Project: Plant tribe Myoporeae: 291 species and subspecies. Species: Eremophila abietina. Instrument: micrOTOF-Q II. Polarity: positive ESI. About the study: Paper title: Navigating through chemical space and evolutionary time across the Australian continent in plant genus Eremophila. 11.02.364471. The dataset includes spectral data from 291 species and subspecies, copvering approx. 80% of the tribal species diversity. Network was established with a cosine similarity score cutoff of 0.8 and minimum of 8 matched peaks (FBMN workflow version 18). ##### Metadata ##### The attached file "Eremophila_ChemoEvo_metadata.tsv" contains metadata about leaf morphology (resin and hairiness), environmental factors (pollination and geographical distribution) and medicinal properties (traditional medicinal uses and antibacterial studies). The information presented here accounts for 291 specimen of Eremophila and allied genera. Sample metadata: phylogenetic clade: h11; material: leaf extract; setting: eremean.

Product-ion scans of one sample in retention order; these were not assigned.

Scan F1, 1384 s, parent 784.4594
20-100%: [417.223 784.462 418.224 389.221]
0-20%: [419.237 153.129 404.245 363.320 390.241 773.956]

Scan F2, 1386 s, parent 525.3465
20-100%: [389.228 525.348 390.232]
0-20%: [391.234 133.082]

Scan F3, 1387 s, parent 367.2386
20-100%: [175.146 147.116 107.085 299.197 211.146 133.101 253.192 119.086 197.129 271.203]

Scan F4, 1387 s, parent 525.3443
20-100%: [389.231 525.345 390.237]
0-20%: [81.074 391.237 389.380 137.103]

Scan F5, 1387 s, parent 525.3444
20-100%: [389.228 390.229 525.350]
0-20%: [391.233 438.274]

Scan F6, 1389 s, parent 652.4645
20-100%: [125.096 331.196 379.322]
0-20%: [363.239 349.195 332.190 361.315 603.455 303.187 335.211]

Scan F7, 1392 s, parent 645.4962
20-100%: [645.499]
0-20%: [303.228 627.503 609.494 610.471 271.243 304.227 109.101 121.102 273.201]

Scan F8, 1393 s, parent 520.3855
20-100%: [335.217 317.214 367.245 299.201 151.113 349.227]
0-20%: [336.225 271.204 318.209 289.208]

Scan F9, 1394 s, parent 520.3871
20-100%: [335.222 317.210 367.242 299.195 151.111 349.237 336.224 81.069 137.132]
0-20%: [271.202]

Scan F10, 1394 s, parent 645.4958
20-100%: [645.505]
0-20%: [627.488 609.484 271.249 303.231 307.260 285.219 259.237 610.482 628.497]

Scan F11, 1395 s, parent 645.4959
20-100%: [645.503 303.231]
0-20%: [609.494 627.496 271.247 307.261 285.217 610.481 628.491 325.274]

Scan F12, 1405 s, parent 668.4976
20-100%: [347.220 379.244 348.222]
0-20%: [315.191 633.466 329.206 634.476 365.226 303.229 333.207]

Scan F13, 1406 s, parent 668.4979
20-100%: [347.222 379.245 348.224]
0-20%: [633.470 315.192 365.229 329.206 397.258 380.255 333.208]

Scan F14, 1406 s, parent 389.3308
20-100%: [135.115 121.100 107.084 97.100 81.068 93.071]
0-20%: [109.099 83.086 333.273 149.025]

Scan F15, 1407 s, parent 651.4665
20-100%: [347.221 315.192 348.222 379.246]
0-20%: [269.189 329.214 365.241 361.237 297.186 316.196]

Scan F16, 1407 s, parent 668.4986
20-100%: [347.222 379.246 348.222]
0-20%: [315.193 633.467 365.231 380.248 329.211 287.198 634.474]

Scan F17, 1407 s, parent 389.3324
20-100%: [135.116 121.102 107.085 389.338 83.087 69.068 95.085 149.133 109.101 93.068]

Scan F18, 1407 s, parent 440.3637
20-100%: [135.116 93.070 107.085 109.099]
0-20%: [91.055 95.086 81.071 151.109 69.068 95.048]

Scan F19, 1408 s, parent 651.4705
20-100%: [347.221 348.222 315.199]
0-20%: [379.240 297.186 287.202 365.234 329.212 333.201 269.191]

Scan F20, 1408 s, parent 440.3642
20-100%: [135.116 93.069 107.085]
0-20%: [109.101 95.089 81.067 91.056 94.074 136.118 69.071]

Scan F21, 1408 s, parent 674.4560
20-100%: [674.464]
0-20%: [339.249 257.160]

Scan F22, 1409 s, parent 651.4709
20-100%: [347.222 315.197 348.227]
0-20%: [316.193 365.228 329.212 333.198 379.248 287.204 269.188]

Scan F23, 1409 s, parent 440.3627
20-100%: [135.116 93.070 107.084]
0-20%: [91.055 81.069 109.099 95.087 136.122 79.055 67.053]

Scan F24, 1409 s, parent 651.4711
20-100%: [347.220 315.194 348.224 329.211 379.250]
0-20%: [316.194 333.202 365.222 269.184 287.200]

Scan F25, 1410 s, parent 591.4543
20-100%: [319.224 301.215 320.228 337.242 121.101]
0-20%: [335.221 317.211 245.147 302.221 283.207]

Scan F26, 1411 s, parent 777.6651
20-100%: [269.225 201.165 121.100 270.229 135.114 119.085 159.115 133.104]
0-20%: [213.164 109.102]

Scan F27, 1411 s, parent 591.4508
20-100%: [319.226 301.214 320.231]
0-20%: [317.206 273.222 255.213 302.221 337.237 95.085 335.216]

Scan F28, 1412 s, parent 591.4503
20-100%: [319.227 301.217 320.226]
0-20%: [255.208 302.218 123.113 273.223 161.130 245.150 109.100]

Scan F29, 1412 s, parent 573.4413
20-100%: [319.224 301.217 573.444 320.226]
0-20%: [255.209 133.097 273.231 175.149 147.112 149.130]

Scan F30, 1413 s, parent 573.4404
20-100%: [319.225 301.218 320.229 255.208]
0-20%: [573.442 273.222 302.229 147.116 95.085 283.202]

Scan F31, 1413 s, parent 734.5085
20-100%: [699.481 347.226 700.492 379.244]
0-20%: [348.229 397.251 303.233 701.470 380.245 315.212]

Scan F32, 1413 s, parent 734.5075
20-100%: [699.480 347.222 700.479]
0-20%: [379.243 348.222 701.483 397.257 303.228 315.188 365.227]

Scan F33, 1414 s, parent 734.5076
20-100%: [699.482 347.221 700.482]
0-20%: [379.244 348.224 397.258 303.229 701.494 315.188 329.209]

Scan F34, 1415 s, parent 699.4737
20-100%: [347.219 699.475 315.189]
0-20%: [348.232 316.187 303.233 379.253 301.212 329.209 361.232]

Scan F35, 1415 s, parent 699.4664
20-100%: [347.222 315.196]
0-20%: [348.225 303.233 315.242 285.215 379.241 397.273 297.182 329.213]

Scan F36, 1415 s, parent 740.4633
20-100%: [153.124 658.289 725.981 318.195 151.186]

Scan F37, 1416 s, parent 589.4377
20-100%: [319.225 301.214 317.210 335.221]
0-20%: [123.114 273.220 299.199 95.086 320.229 109.103]

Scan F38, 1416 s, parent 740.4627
20-100%: [740.469]
0-20%: [347.246]

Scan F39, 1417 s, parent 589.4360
20-100%: [319.230 301.214 335.224 317.209 123.118 299.197]
0-20%: [255.216 271.202 320.233 193.119]

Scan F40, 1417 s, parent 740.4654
20-100%: [703.509 730.559 153.130]

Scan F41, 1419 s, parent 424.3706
20-100%: [135.116 107.086 93.069 95.086 97.066]
0-20%: [109.102 108.088 136.119 153.127 81.068]

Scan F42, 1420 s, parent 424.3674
20-100%: [135.116 107.085 93.070 109.103 95.086 153.127]
0-20%: [97.066 108.090 83.044 91.058]

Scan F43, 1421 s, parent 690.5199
20-100%: [673.500 641.475 674.514 642.474 623.461]
0-20%: [271.243 605.500 317.200 643.485 641.574]

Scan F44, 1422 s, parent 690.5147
20-100%: [673.502 641.473 674.499 641.538]
0-20%: [642.474 675.513 623.492 605.466 299.203 624.481]

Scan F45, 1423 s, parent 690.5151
20-100%: [673.502 641.464 674.500 307.261]
0-20%: [642.477 299.199 673.656 605.426 675.492 271.237]

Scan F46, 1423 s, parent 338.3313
20-100%: [83.085 97.100 69.069 100.075 95.087 111.116 71.086 81.070 85.101 135.117]

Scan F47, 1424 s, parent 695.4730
20-100%: [326.136]

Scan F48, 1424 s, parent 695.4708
20-100%: [347.234 310.246 678.537 676.558 606.695]

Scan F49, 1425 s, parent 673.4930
20-100%: [307.263 673.501 349.236 308.265 331.226 317.208]
0-20%: [289.254 350.235 271.239 367.248]

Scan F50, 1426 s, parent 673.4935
20-100%: [307.263 673.503 349.236 331.225 308.269]
0-20%: [317.209 289.252 350.235 299.203 271.237]

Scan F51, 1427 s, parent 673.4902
20-100%: [307.261 673.497 349.236 331.223 308.265]
0-20%: [289.250 299.198 350.238 303.230 641.475]

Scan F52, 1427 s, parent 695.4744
20-100%: [695.478]
0-20%: [347.221 379.244 659.469 693.485 199.127 333.221 272.244]

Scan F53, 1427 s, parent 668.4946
20-100%: [347.219 633.468 348.228]
0-20%: [315.200 379.247 365.227 634.470 301.213 389.230 633.553]

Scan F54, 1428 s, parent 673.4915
20-100%: [673.500 307.262 349.236 331.230 317.208]
0-20%: [308.263 299.201 367.244 271.235 641.464]

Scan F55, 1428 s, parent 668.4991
20-100%: [347.222 633.468 348.222 315.200]
0-20%: [379.247 365.228 634.476 619.445 329.204 601.445]

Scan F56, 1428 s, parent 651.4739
20-100%: [347.224 315.192 348.223]
0-20%: [329.214 379.246 287.197 319.221 297.184 269.191 288.188]

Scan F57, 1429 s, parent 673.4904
20-100%: [673.481 307.263 349.236 331.224]
0-20%: [289.249 308.266 623.463 641.477 303.234 299.200]

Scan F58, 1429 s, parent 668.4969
20-100%: [347.220 348.225 633.468 315.194]
0-20%: [379.245 634.472 365.230 329.210 601.434 287.204]

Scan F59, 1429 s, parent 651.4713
20-100%: [347.221 315.193 348.224]
0-20%: [379.243 316.199 329.211 287.198 269.189 107.084 365.236]

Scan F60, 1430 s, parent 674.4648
20-100%: [307.261 349.238 331.224 303.236 289.250 641.472]
0-20%: [623.472 367.245 317.214 308.267]

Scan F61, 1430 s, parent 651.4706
20-100%: [347.222 315.192 348.226]
0-20%: [329.209 379.244 365.235 333.206 316.197 287.198 269.190]

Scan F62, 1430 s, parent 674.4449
20-100%: [307.262 349.234 308.266 331.220 317.209]
0-20%: [303.236 623.457 642.490 321.238 641.483]

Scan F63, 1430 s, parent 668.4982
20-100%: [347.221 633.466 315.194 348.224]
0-20%: [379.249 365.230 634.469 397.258 329.209 333.204]

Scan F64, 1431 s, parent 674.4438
20-100%: [307.263 349.237 308.268 303.230 331.231 321.246 641.466]
0-20%: [350.240 299.195 289.245]

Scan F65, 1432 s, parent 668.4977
20-100%: [347.221 633.471 348.223]
0-20%: [315.193 379.246 365.231 634.474 287.197 397.260 329.210]

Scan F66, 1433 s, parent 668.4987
20-100%: [347.221 633.472 348.225 315.196]
0-20%: [379.246 365.232 634.470 329.208 380.248 333.208]

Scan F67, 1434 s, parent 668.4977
20-100%: [347.221 633.472 348.223 315.194]
0-20%: [379.248 634.474 365.233 125.095 329.209 333.205]

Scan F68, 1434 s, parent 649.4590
20-100%: [125.096 347.223 315.194]
0-20%: [379.317 329.207 297.180 348.224 107.085 379.251 365.235]

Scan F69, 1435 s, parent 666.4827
20-100%: [347.221 125.096 633.466 379.245 379.319]
0-20%: [315.194 365.232 348.228 380.323 333.204]

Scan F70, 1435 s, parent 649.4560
20-100%: [125.095 347.222 315.192]
0-20%: [107.084 379.319 348.225 365.232 287.201 345.205 126.099]

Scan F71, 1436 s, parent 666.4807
20-100%: [125.095 347.219 379.322 633.469]
0-20%: [379.243 315.194 365.229 107.084 348.224 345.207]

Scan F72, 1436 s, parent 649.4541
20-100%: [125.095 347.218 315.192]
0-20%: [107.085 379.316 287.195 126.102 331.183 379.241 348.231]

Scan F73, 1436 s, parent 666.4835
20-100%: [125.096 347.220 379.319]
0-20%: [633.472 345.204 379.246 315.198 126.101 331.187 365.232]

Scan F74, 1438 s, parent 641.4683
20-100%: [321.241 303.230 339.258 285.217 322.241]
0-20%: [304.236 123.118 201.162 267.210 340.243]

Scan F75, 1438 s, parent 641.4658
20-100%: [321.239 303.230 339.248 285.221 304.238]
0-20%: [322.245 267.208 107.084 641.474 257.237]

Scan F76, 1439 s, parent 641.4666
20-100%: [321.243 303.230 339.253 285.227]
0-20%: [304.236 322.245 201.161 123.114 267.209 291.227]

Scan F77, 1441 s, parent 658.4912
20-100%: [321.242 303.228 339.252 322.248]
0-20%: [641.477 304.234 642.483 109.106 291.226 285.229]

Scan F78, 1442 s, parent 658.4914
20-100%: [321.242 303.232 641.470 322.249 339.253]
0-20%: [304.234 340.256 643.487 321.316 211.149]

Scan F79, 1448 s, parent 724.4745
20-100%: [389.301 319.218]

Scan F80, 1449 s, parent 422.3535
20-100%: [151.111 123.114 152.116]
0-20%: [93.069 69.032 109.062 107.086 133.101 376.251 95.046]

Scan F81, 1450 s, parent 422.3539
20-100%: [151.111]
0-20%: [123.118 109.065 93.068 107.086 133.101 152.115 69.035 81.070 95.048]

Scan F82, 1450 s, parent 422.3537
20-100%: [151.111]
0-20%: [109.064 152.115 81.069 123.117 107.086 133.102 69.033 93.070 109.095]

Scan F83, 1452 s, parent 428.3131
20-100%: [151.112 173.092 428.317 109.066 107.084 123.114]
0-20%: [277.217 69.034 81.070 133.096]

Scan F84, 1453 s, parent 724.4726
20-100%: [723.480 724.470]
0-20%: [723.805]

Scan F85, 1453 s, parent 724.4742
20-100%: [722.282 624.560]

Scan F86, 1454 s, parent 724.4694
20-100%: [723.479 724.482]
0-20%: [724.735]

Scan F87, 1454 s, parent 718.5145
20-100%: [701.498 335.258 349.234 331.226 303.226 669.469 702.497 670.472 367.245 299.200]

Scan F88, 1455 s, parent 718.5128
20-100%: [701.496 349.239 335.259 303.234 331.227 702.498 669.469 367.245 317.213 651.449]

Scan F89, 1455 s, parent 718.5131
20-100%: [701.494 335.259 349.237 331.226 303.231 702.499 669.470 336.262 670.472 651.458]

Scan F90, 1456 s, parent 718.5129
20-100%: [701.496 335.259 349.235 331.223 303.231 702.495 669.470 317.209 299.203 651.455]

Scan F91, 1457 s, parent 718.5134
20-100%: [349.238 701.496 335.258 331.229 303.229 669.461 702.500 299.196 651.467 670.466]

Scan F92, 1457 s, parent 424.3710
20-100%: [153.127 151.112 135.114]
0-20%: [154.130 107.084 81.069 137.131 136.121 109.101 93.069]

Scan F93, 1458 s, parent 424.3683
20-100%: [153.127 135.117]
0-20%: [81.070 71.048 151.111 154.128 107.086 93.071 95.083 137.130]

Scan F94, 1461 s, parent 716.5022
20-100%: [347.223 379.253 348.226]
0-20%: [315.186 380.317 303.225 516.485 534.489 379.357 697.536]

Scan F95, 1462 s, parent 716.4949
20-100%: [347.221 379.250 348.226 380.244]
0-20%: [262.249 329.207 335.258 263.275 516.468 534.584]

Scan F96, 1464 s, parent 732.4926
20-100%: [395.240 363.215]
0-20%: [396.243 397.228 331.189 364.218 163.107 130.099 181.086 268.160]

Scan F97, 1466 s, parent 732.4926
20-100%: [395.241 363.223 396.240]
0-20%: [364.216 181.088 231.184 121.065 395.410 397.241 331.178]

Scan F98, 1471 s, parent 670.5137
20-100%: [347.220 379.245 348.225 315.193]
0-20%: [635.496 329.211 380.245 365.233 636.477 653.500]

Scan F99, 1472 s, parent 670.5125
20-100%: [347.220 379.249 315.194 365.235 635.494]
0-20%: [348.232 636.476 333.203 329.212 380.258]

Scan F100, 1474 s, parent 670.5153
20-100%: [347.220 379.247 348.224 365.236]
0-20%: [635.482 315.195 333.200 329.203 287.196 380.252]
